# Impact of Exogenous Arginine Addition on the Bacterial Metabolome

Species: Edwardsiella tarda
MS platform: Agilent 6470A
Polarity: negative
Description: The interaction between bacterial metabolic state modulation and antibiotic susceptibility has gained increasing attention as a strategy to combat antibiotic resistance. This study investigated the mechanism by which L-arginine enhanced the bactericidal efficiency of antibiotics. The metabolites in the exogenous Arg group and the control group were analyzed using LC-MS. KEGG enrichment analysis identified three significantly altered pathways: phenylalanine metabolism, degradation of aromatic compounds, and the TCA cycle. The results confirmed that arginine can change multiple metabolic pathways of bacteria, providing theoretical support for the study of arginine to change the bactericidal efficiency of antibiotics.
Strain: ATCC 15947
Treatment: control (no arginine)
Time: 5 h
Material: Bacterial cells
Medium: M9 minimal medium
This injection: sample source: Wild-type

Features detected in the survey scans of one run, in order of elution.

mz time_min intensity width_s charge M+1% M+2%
588.2634 5.21 1.1e6 4 1 31 -
234.0627 5.21 7.6e5 4 - - -
691.2889 5.21 6.8e5 4 2 67 -
293.1505 5.22 1.1e6 4 - - -
679.8220 5.22 8.7e5 4 2 69 -
187.0603 5.22 6.2e5 6 - - -
518.2616 5.23 3.1e6 4 1 29 5
236.0784 5.23 1.0e6 4 - - -
605.2215 5.23 7.9e5 4 1 30 -
540.2437 5.23 7.6e5 4 - - -
573.7816 5.23 5.5e5 4 2 59 -
161.0446 5.24 4.3e6 6 1 7 -
229.0324 5.24 1.9e6 6 - - -
875.3916 5.24 1.0e6 4 1 43 -
746.3747 5.24 7.7e5 4 1 39 -
112.9867 5.25 1.7e6 5 - - -
411.1266 5.25 1.0e6 4 - - -
151.0390 5.26 1.8e6 4 - - -
376.1871 5.26 1.2e6 6 1 21 -
636.8086 5.26 7.3e5 4 2 60 -
415.5342 5.27 4.6e6 6 2 29 -
638.2837 5.27 2.0e6 4 1 32 -
832.0778 5.27 1.7e6 5 1 32 -
850.0888 5.27 9.4e5 7 1 29 -
780.4378 5.27 7.4e5 4 1 42 -
710.8829 5.27 6.4e5 5 2 76 -
854.0597 5.27 5.6e5 6 - - -
804.3547 5.28 4.6e6 5 1 41 11
368.1208 5.28 2.8e6 4 1 15 -
659.3010 5.28 1.2e6 5 1 33 -
826.3365 5.28 1.1e6 4 1 37 -
465.1977 5.28 6.8e5 9 - - -
429.0131 5.28 5.7e5 12 - - -
176.0377 5.29 3.2e6 4 1 9 -
642.3582 5.29 2.5e6 4 1 31 18
249.0375 5.29 1.3e6 4 - - -
598.1607 5.29 6.9e5 4 - - -
135.0439 5.29 5.6e5 3 - - -
511.2562 5.29 5.5e5 4 - - -
271.0697 5.30 3.4e6 4 1 12 -
